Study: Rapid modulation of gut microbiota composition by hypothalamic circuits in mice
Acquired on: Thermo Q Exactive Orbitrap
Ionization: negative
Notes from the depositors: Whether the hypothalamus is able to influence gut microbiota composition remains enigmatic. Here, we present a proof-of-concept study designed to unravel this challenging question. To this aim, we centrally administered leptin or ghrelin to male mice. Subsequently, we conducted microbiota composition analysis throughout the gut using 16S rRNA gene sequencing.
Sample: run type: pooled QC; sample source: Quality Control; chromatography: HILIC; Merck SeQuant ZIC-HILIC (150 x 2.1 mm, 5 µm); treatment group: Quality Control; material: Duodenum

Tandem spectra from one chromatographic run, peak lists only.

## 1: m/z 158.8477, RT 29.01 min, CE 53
68.996; 233
82.035; 209
143.857; 176
153.011; 201
158.848; 1000

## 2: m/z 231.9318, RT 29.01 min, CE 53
61.988; 1000
91.990; 58
94.085; 29
99.927; 133
121.903; 32
179.824; 35

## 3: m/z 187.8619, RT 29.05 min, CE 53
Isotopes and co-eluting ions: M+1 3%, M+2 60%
61.988; 1000
141.869; 679
159.880; 450
187.862; 68

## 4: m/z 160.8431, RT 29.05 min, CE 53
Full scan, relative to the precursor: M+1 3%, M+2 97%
83.944; 14
91.990; 20
97.862; 13
106.033; 13
134.061; 14
160.843; 1000

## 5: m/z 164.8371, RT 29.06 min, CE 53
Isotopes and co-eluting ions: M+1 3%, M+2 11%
61.954; 47
61.988; 123
91.990; 113
164.837; 1000

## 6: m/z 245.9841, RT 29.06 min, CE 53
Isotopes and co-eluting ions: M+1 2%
61.988; 1000

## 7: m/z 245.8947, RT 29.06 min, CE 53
61.988; 1000

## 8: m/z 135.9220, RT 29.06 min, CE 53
61.988; 1000
64.930; 86
82.114; 97
125.930; 84

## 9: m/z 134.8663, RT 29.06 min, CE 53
56.921; 67
65.015; 238
66.010; 113
91.992; 115
92.026; 562
114.061; 78
134.867; 1000

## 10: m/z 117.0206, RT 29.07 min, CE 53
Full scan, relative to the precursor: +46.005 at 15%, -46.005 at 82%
73.030; 436
99.927; 1000
117.021; 153

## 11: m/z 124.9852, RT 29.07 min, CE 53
52.253; 36
55.979; 35
61.988; 1000
71.753; 43
96.961; 132

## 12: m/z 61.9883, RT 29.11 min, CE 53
61.988; 1000

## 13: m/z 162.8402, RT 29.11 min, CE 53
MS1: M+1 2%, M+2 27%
61.988; 507
104.924; 17
108.864; 16
138.180; 20
162.840; 1000

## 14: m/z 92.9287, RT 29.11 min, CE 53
53.972; 253
62.092; 280
64.007; 487
65.015; 1000
65.998; 574
92.929; 988

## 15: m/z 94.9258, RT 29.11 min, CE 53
57.297; 242
84.385; 292
94.926; 1000

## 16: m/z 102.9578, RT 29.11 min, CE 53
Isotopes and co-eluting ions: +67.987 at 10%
53.353; 262
57.035; 347
61.988; 1000
93.251; 273
96.830; 302

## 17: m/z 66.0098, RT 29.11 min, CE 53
66.010; 1000

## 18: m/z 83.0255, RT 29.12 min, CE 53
83.026; 1000

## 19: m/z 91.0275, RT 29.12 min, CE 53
52.651; 1000

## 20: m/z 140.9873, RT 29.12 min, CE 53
51.001; 642
83.830; 777
91.118; 1000
91.990; 995
108.269; 916

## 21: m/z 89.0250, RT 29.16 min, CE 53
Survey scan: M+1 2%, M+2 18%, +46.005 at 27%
55.527; 55
61.769; 52
62.404; 57
73.785; 49
89.025; 1000

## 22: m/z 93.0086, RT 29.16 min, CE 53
64.007; 313
65.015; 945
65.998; 621
93.010; 1000

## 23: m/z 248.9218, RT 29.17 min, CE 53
50.017; 112
60.971; 123
61.022; 118
61.988; 332
91.990; 318
92.921; 146
99.927; 1000
122.139; 139

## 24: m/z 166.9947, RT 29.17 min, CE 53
63.925; 153
68.996; 1000
81.891; 142
91.991; 411
101.883; 146

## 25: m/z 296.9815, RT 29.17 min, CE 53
61.988; 111
68.996; 1000
81.894; 90
91.991; 121
112.987; 104
183.014; 208

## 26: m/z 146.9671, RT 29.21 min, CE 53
61.988; 1000

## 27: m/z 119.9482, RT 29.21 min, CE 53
61.988; 1000

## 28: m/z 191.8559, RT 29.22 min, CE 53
61.988; 1000
66.010; 47
115.038; 35
142.128; 41
145.864; 412
163.874; 280
191.856; 72

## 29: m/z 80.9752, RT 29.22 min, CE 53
52.459; 833
60.237; 800
71.625; 897
74.115; 930
78.784; 1000

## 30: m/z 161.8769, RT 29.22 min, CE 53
57.906; 287
58.065; 293
61.988; 296
143.867; 1000
161.877; 958

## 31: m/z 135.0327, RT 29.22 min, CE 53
65.015; 391
66.010; 286
91.992; 323
92.026; 1000
135.033; 532

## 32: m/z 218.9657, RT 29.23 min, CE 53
50.967; 48
61.988; 1000
68.996; 352
91.992; 104
112.987; 72
136.897; 64
154.949; 153
217.051; 68

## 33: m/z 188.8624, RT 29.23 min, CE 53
61.988; 1000
62.986; 178
90.106; 125
91.993; 200
124.893; 163
142.870; 157
160.879; 165

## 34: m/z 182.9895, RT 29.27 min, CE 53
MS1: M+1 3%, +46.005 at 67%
68.996; 1000
112.987; 257

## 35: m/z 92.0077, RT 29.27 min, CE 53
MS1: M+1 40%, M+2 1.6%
52.887; 752
61.368; 888
62.768; 1000
70.356; 964

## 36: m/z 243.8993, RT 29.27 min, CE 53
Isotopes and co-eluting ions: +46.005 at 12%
61.988; 1000
89.927; 39
91.990; 42
121.974; 24
228.909; 22
237.979; 24
243.900; 36

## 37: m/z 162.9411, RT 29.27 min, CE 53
55.993; 27
61.988; 1000
93.931; 26
115.875; 24
118.994; 41
124.904; 28

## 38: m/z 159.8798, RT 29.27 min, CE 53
61.988; 1000
91.990; 182
134.160; 138
141.870; 819
159.881; 444

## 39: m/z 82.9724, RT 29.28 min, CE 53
56.430; 809
74.524; 1000
80.160; 853

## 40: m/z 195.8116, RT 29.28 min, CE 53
53.383; 157
56.247; 147
56.737; 157
61.988; 456
64.859; 182
67.517; 198
130.255; 178
130.738; 206
143.683; 180
147.497; 198
160.844; 1000
195.811; 279
